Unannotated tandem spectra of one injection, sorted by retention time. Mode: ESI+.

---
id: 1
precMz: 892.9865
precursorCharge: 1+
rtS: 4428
MZ: [875.089, 857.102, 858.062, 837.870, 876.060, 873.984]
intensity: [100, 13, 12, 7, 5, 5]

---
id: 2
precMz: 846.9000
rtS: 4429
MZ: [830.001, 828.932, 811.977, 793.938, 547.608, 575.714, 661.732]
intensity: [100, 10, 8, 4, 3, 3, 2]

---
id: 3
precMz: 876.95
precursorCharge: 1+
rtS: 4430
MZ: [841.911, 859.906, 577.525, 603.524, 858.869, 823.893, 841.010, 605.616, 576.709, 356.426, 803.023, 579.626, 575.604, 300.191, 549.472]
intensity: [100, 57, 37, 17, 17, 16, 6, 4, 4, 4, 3, 3, 3, 3, 2]

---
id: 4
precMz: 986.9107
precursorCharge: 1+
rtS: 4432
MZ: [688.698, 660.677, 632.633, 971.007, 687.729, 659.688, 631.669, 604.609, 716.740, 603.596, 715.747, 970.344, 714.759, 686.864, 953.057, 578.610, 606.583, 577.597]
intensity: [100, 73, 51, 47, 42, 36, 32, 28, 25, 17, 9, 6, 5, 4, 3, 3, 3, 2]

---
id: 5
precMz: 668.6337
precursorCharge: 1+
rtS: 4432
MZ: [369.308, 650.783, 651.658, 649.801, 652.540, 358.392, 453.403, 295.345, 425.792, 370.420, 430.358, 356.385, 367.263, 632.853, 283.345, 581.314]
intensity: [100, 15, 9, 6, 5, 4, 3, 3, 3, 3, 2, 2, 2, 2, 2, 2]

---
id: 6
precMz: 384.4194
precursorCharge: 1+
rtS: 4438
MZ: [366.412, 384.418, 367.478]
intensity: [100, 76, 20]

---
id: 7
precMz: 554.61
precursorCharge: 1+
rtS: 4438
MZ: [554.615, 357.392, 358.396, 297.335, 356.389, 535.603, 283.320, 296.331, 284.321, 282.317, 298.337, 522.588, 536.608, 339.381, 215.764, 404.970, 392.452, 133.120]
intensity: [100, 40, 29, 14, 13, 8, 8, 8, 4, 4, 3, 3, 2, 1, 1, 1, 1, 1]

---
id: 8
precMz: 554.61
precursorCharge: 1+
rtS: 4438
MZ: [358.417, 535.661, 536.671, 283.344, 521.686, 282.334]
intensity: [100, 5, 3, 2, 2, 2]

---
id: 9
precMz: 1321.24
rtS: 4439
MZ: [1303.329, 1261.497, 1285.370, 1263.468, 1304.054, 1067.627, 681.686, 694.686, 695.821, 1107.265, 1260.726, 738.798, 680.758, 1290.786, 1191.392, 1275.477, 1257.294, 696.591, 709.012, 1188.695, 666.570, 865.947, 1075.775, 1286.489, 1243.269, 1101.457, 1177.274, 1248.128]
intensity: [100, 17, 17, 13, 12, 11, 10, 10, 9, 9, 9, 8, 8, 8, 7, 7, 7, 6, 6, 6, 6, 5, 5, 5, 5, 5, 5, 5]

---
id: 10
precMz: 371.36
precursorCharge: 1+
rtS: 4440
MZ: [244.216, 245.184, 259.251, 289.341, 234.246, 162.150, 260.227, 204.209, 258.244, 288.275, 274.261, 136.107, 216.159, 148.116, 205.181, 243.229, 176.214, 190.242, 161.138, 261.262, 203.199, 275.338, 235.224, 230.236, 149.175, 135.129, 163.141, 150.151]
intensity: [100, 77, 68, 62, 58, 58, 55, 54, 52, 52, 47, 46, 46, 44, 44, 43, 41, 39, 39, 36, 35, 34, 34, 33, 33, 33, 32, 30]

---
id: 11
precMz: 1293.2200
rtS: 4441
MZ: [1275.389, 1041.881, 1257.149, 1233.333, 1274.696, 1039.805, 1059.771, 681.616, 1048.192, 1181.263, 575.594, 1112.038, 594.502, 1084.085, 630.599, 1235.508, 1259.310, 1247.598, 938.145, 929.930, 1152.760, 1237.974, 694.812, 1257.752, 662.845, 1276.431, 927.655, 1200.410]
intensity: [100, 63, 49, 26, 19, 19, 17, 16, 14, 13, 13, 12, 11, 11, 11, 10, 10, 10, 10, 10, 10, 9, 9, 9, 9, 9, 8, 8]

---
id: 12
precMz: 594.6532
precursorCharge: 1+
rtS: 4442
MZ: [272.290, 300.335, 356.396, 338.412, 352.437, 282.308, 538.636, 394.443, 272.967, 506.594]
intensity: [100, 18, 11, 9, 4, 4, 4, 3, 2, 2]

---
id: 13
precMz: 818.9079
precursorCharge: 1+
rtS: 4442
MZ: [818.907, 562.630, 800.898, 563.633, 534.599, 801.901, 506.567, 590.661, 535.601, 591.665, 507.570, 566.624, 802.900, 548.614, 296.331]
intensity: [100, 8, 4, 3, 3, 3, 3, 2, 1, 1, 1, 1, 1, 1, 1]

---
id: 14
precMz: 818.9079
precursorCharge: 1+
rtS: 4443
MZ: [801.088, 562.780, 802.077, 534.748, 590.806, 506.713, 563.778]
intensity: [100, 48, 21, 17, 15, 13, 6]

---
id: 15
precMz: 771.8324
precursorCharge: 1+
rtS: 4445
MZ: [753.917, 687.838, 715.836, 645.742, 673.806, 701.938, 589.655, 631.777, 561.651, 519.650, 603.690, 575.758, 547.683, 477.511, 659.873, 435.536, 505.579, 491.601, 421.445, 533.683, 379.429, 463.455, 365.411, 617.721, 393.427, 407.446, 337.396, 351.361]
intensity: [100, 14, 13, 13, 12, 12, 10, 10, 10, 9, 9, 9, 8, 8, 8, 8, 8, 7, 7, 7, 6, 6, 6, 6, 6, 5, 5, 5]

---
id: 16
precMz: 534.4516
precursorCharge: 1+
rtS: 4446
MZ: [516.518, 517.341, 297.305, 518.402]
intensity: [100, 88, 59, 51]

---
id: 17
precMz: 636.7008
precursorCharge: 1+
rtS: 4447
MZ: [618.799, 619.784, 352.488, 324.446]
intensity: [100, 35, 20, 17]

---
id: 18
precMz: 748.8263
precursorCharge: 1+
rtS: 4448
MZ: [731.884, 731.008, 552.637, 702.975, 729.964, 618.717, 364.231, 594.740, 184.107, 370.388, 328.385, 385.307, 692.886]
intensity: [100, 34, 18, 7, 7, 6, 5, 4, 3, 3, 3, 2, 2]

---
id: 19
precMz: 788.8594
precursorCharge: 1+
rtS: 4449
MZ: [771.916, 770.977, 753.918, 184.034, 770.097, 603.688, 752.961, 284.320, 730.904]
intensity: [100, 45, 18, 17, 10, 5, 5, 5, 3]

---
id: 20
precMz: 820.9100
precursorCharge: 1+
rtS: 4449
MZ: [820.913, 563.633, 801.900, 591.665, 507.571, 562.630, 802.903, 535.602, 564.637, 506.567, 296.332, 534.599, 592.669, 590.661, 297.335, 536.605, 508.574, 567.628, 549.618, 268.300, 352.395, 324.363, 353.398, 803.905, 325.367, 269.304, 595.659, 548.615]
intensity: [100, 56, 33, 21, 21, 20, 20, 19, 19, 10, 9, 9, 8, 7, 7, 6, 6, 5, 4, 4, 3, 3, 3, 3, 2, 2, 2, 2]

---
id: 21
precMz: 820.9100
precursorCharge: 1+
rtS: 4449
MZ: [802.116, 563.867, 562.896, 591.889, 507.740, 535.778, 803.143, 506.739, 590.905, 534.793]
intensity: [100, 26, 15, 10, 8, 7, 7, 5, 4, 4]

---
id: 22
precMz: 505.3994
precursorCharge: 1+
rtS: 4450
MZ: [487.484, 407.454, 296.304, 488.433, 109.143, 469.421, 497.013, 235.170, 137.130, 459.552, 447.383, 179.183, 113.044, 221.240, 253.136, 193.226, 283.158, 347.176, 470.186, 411.391, 196.164, 337.349, 225.197, 323.309, 305.284, 231.252, 125.121, 345.354]
intensity: [100, 9, 7, 7, 6, 6, 6, 5, 5, 5, 4, 4, 4, 4, 4, 4, 3, 3, 3, 3, 3, 3, 3, 3, 3, 3, 3, 3]

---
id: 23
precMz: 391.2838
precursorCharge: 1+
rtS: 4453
MZ: [149.060, 279.135, 113.147, 167.061, 261.287, 373.412]
intensity: [100, 75, 25, 20, 8, 3]

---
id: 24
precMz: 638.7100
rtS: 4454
MZ: [619.785, 620.765]
intensity: [100, 47]

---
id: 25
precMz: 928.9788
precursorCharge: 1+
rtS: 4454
MZ: [911.977, 911.112, 894.002, 873.029, 893.073, 883.051, 910.052, 871.057, 785.880, 869.059, 605.652, 629.556, 875.956, 912.703, 645.731, 672.748]
intensity: [100, 49, 15, 12, 5, 3, 3, 3, 3, 3, 3, 3, 2, 2, 2, 2]

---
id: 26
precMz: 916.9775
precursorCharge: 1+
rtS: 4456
MZ: [881.982, 900.019, 899.065, 864.020, 843.038, 882.734, 823.966]
intensity: [100, 26, 18, 13, 3, 2, 2]

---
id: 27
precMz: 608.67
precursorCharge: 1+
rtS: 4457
MZ: [608.671, 282.316, 352.395, 296.331, 590.661, 520.582, 272.295, 591.665, 478.535, 300.326, 436.488, 356.389]
intensity: [100, 11, 5, 5, 4, 1, 1, 1, 1, 1, 1, 1]

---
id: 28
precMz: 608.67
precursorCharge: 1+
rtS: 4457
MZ: [590.764, 591.782, 520.682]
intensity: [100, 34, 20]

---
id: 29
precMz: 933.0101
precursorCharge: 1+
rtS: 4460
MZ: [898.076, 916.133, 915.311, 880.126, 605.727, 633.694, 659.697, 914.261, 577.643, 631.620, 687.887, 870.145, 872.219, 858.138, 603.623, 877.062, 857.265, 635.733, 877.878, 661.787, 549.568, 217.086, 632.816]
intensity: [100, 99, 44, 33, 19, 15, 9, 9, 9, 7, 5, 4, 4, 4, 3, 3, 3, 3, 3, 3, 2, 2, 2]

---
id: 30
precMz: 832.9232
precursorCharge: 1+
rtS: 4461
MZ: [815.981, 814.990, 576.734, 520.594, 590.774, 183.954, 798.005, 577.819, 342.418, 734.943, 591.749]
intensity: [100, 98, 16, 15, 14, 9, 9, 7, 7, 5, 5]

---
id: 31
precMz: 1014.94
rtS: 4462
MZ: [687.747, 659.721, 715.776, 998.055, 603.643, 631.688, 743.830, 713.763, 660.334]
intensity: [100, 71, 55, 30, 14, 10, 3, 2, 2]

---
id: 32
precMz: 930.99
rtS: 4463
MZ: [914.014, 896.017, 913.081, 877.982, 631.583, 912.057, 297.211, 895.064, 367.343, 269.145, 339.355, 353.368, 603.633, 311.280, 451.455, 255.194, 325.290, 283.342, 381.277, 659.678, 897.029, 437.236, 227.226, 605.553, 857.983, 856.971, 563.543, 591.694]
intensity: [100, 68, 60, 12, 11, 9, 8, 7, 7, 6, 6, 6, 6, 5, 5, 4, 4, 4, 4, 4, 4, 4, 4, 4, 4, 3, 3, 3]

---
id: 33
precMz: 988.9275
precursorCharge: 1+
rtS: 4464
MZ: [634.672, 690.732, 716.756, 633.703, 973.041, 688.758, 689.750, 606.630, 662.708, 715.753, 605.631, 578.613, 604.647, 687.754, 577.660, 661.750, 603.666, 972.282, 744.860, 660.781, 718.830, 955.072, 632.721, 743.845]
intensity: [100, 97, 82, 54, 48, 45, 40, 39, 33, 30, 25, 25, 23, 19, 19, 18, 15, 6, 5, 3, 3, 2, 2, 2]

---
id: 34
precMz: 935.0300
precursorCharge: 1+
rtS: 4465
MZ: [917.073, 899.996, 899.044, 916.180, 935.036, 918.014, 879.856, 881.970]
intensity: [100, 15, 13, 7, 7, 6, 4, 3]

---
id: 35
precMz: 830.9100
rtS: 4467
MZ: [813.905, 812.886, 732.771, 795.907, 340.303, 794.921, 284.243, 452.475, 746.850, 184.019, 774.838, 796.900, 800.931, 494.476, 788.880, 772.776, 368.433, 410.466, 690.827, 704.568, 562.712, 757.119, 798.964, 563.586]
intensity: [100, 66, 49, 17, 14, 8, 7, 7, 7, 6, 6, 5, 4, 4, 3, 3, 3, 3, 3, 2, 2, 2, 2, 2]

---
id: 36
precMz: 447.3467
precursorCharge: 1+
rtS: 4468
MZ: [289.070, 141.153, 307.196, 99.136, 149.017, 289.702]
intensity: [100, 85, 38, 22, 7, 2]

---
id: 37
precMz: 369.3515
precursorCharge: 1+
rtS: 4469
MZ: [369.352, 161.133, 147.117, 135.117, 175.148, 243.211, 149.133, 109.101, 259.242, 215.180, 189.164, 95.085, 233.227, 287.274, 257.227, 203.180, 229.195, 273.258, 123.117, 163.148, 121.101, 219.211, 201.164, 133.101, 205.196, 217.195, 107.086, 247.242]
intensity: [100, 14, 13, 10, 7, 6, 6, 6, 6, 5, 5, 4, 4, 4, 4, 4, 4, 3, 3, 3, 3, 3, 2, 2, 2, 2, 2, 2]

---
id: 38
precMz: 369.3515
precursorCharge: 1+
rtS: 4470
MZ: [243.245, 161.135, 233.250, 287.321, 135.098, 257.233, 259.261, 147.114, 189.191, 273.308, 175.199, 149.187, 215.204, 229.214, 219.238, 205.227, 247.253, 285.290, 313.338, 179.222, 201.172, 109.144, 271.289, 299.328, 231.294, 133.170, 151.178, 111.142]
intensity: [100, 71, 70, 62, 58, 53, 53, 52, 51, 43, 40, 37, 37, 33, 32, 26, 24, 20, 18, 17, 15, 14, 13, 10, 10, 9, 8, 8]

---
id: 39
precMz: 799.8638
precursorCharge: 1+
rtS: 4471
MZ: [781.976, 603.737, 561.752, 547.680, 631.844, 687.791, 659.880, 533.760, 645.788, 715.972, 729.991, 463.652, 617.803, 673.951, 589.790, 435.531, 575.758, 519.751, 743.932, 505.682, 474.714, 491.691, 697.980, 655.833, 711.975, 781.033, 668.010, 702.074]
intensity: [100, 11, 9, 9, 9, 9, 9, 8, 8, 8, 8, 7, 7, 7, 7, 7, 6, 5, 5, 5, 5, 5, 5, 4, 4, 4, 4, 3]

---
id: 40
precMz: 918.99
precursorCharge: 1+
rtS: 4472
MZ: [883.994, 902.047, 866.085, 901.181, 595.762, 594.717, 324.348, 651.871, 900.294, 845.115, 650.806]
intensity: [100, 49, 16, 15, 6, 4, 3, 3, 3, 2, 2]

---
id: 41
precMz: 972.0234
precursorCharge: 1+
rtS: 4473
MZ: [954.113, 955.207, 937.083, 936.070, 715.644, 689.790, 926.221, 912.103, 938.084, 915.989, 919.184, 942.164, 914.189, 944.239, 930.126, 816.992, 869.990, 924.104, 829.045, 918.167, 896.176, 257.233, 900.107, 898.080, 687.768, 915.053, 927.113]
intensity: [100, 20, 15, 13, 9, 8, 7, 6, 6, 5, 5, 3, 3, 3, 3, 3, 3, 3, 3, 3, 3, 3, 3, 3, 3, 2, 2]

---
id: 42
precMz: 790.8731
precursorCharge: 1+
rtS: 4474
MZ: [773.940, 605.696, 772.889, 592.861, 534.643, 552.781, 535.710, 731.016, 745.008]
intensity: [100, 35, 30, 18, 8, 3, 3, 2, 2]

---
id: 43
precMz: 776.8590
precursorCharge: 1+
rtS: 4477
MZ: [759.967, 759.173, 300.361, 272.301, 580.682]
intensity: [100, 29, 17, 7, 3]

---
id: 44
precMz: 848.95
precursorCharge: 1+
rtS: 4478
MZ: [848.944, 591.665, 829.932, 535.602, 590.661, 592.669, 830.936, 534.599, 536.606, 595.660]
intensity: [100, 12, 8, 6, 4, 4, 4, 3, 2, 1]

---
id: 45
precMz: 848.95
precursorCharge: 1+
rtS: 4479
MZ: [830.148, 591.836, 535.891, 590.820, 534.881, 563.937]
intensity: [100, 37, 15, 15, 10, 2]

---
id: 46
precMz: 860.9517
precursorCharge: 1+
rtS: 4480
MZ: [843.973, 843.188, 370.454, 842.167, 650.727, 576.728, 826.043, 577.645, 183.193, 184.058, 356.409]
intensity: [100, 33, 7, 7, 4, 4, 4, 3, 3, 3, 3]

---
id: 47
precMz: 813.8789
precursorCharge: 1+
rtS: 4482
MZ: [795.889, 757.950, 743.828, 687.873, 589.754, 715.824, 645.728, 659.730, 673.737, 729.936, 519.560, 603.583, 617.690, 631.739, 533.601, 561.675, 701.799, 184.015, 547.661, 491.544, 421.466, 575.666, 435.467, 393.405, 407.495, 449.477, 755.864, 351.400]
intensity: [100, 16, 11, 11, 11, 10, 10, 10, 9, 9, 9, 9, 8, 8, 8, 8, 8, 8, 7, 6, 6, 6, 6, 5, 5, 5, 5, 5]

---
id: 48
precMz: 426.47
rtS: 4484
MZ: [342.370, 408.442, 339.404, 141.166, 366.316, 313.369, 368.344, 308.372, 113.112]
intensity: [100, 97, 9, 5, 4, 3, 3, 2, 2]

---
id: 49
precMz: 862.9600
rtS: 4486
MZ: [846.032, 845.242, 844.307, 356.394, 372.416, 591.536, 563.759, 577.654, 370.364, 589.627, 197.176, 578.617, 549.782, 520.788, 843.340, 606.809, 802.878, 354.339, 267.315, 617.814]
intensity: [100, 46, 16, 13, 9, 6, 5, 4, 3, 3, 3, 3, 3, 2, 2, 2, 2, 2, 2, 2]

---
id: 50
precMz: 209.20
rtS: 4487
MZ: [149.033, 191.045, 167.028, 182.231]
intensity: [100, 82, 53, 14]

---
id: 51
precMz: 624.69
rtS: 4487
MZ: [301.329, 300.326, 339.382, 302.333, 340.385, 338.378, 536.605, 329.361, 535.599, 494.557, 283.319, 330.364, 297.336, 311.352, 578.651, 493.560]
intensity: [100, 55, 50, 41, 25, 24, 10, 5, 4, 3, 3, 3, 2, 2, 2, 2]

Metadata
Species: Homo sapiens
Mass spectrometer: LTQ Orbitrap Velos
Preparation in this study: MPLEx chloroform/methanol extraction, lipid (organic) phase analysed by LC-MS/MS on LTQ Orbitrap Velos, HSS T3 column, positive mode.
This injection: material: primary human microvascular endothelial cells; extract: MPLEx chloroform phase (lipids); time: 36 h; treatment: mock infection; method: lipidomics, positive mode, HSS T3 column, LTQ Orbitrap Velos
Dataset: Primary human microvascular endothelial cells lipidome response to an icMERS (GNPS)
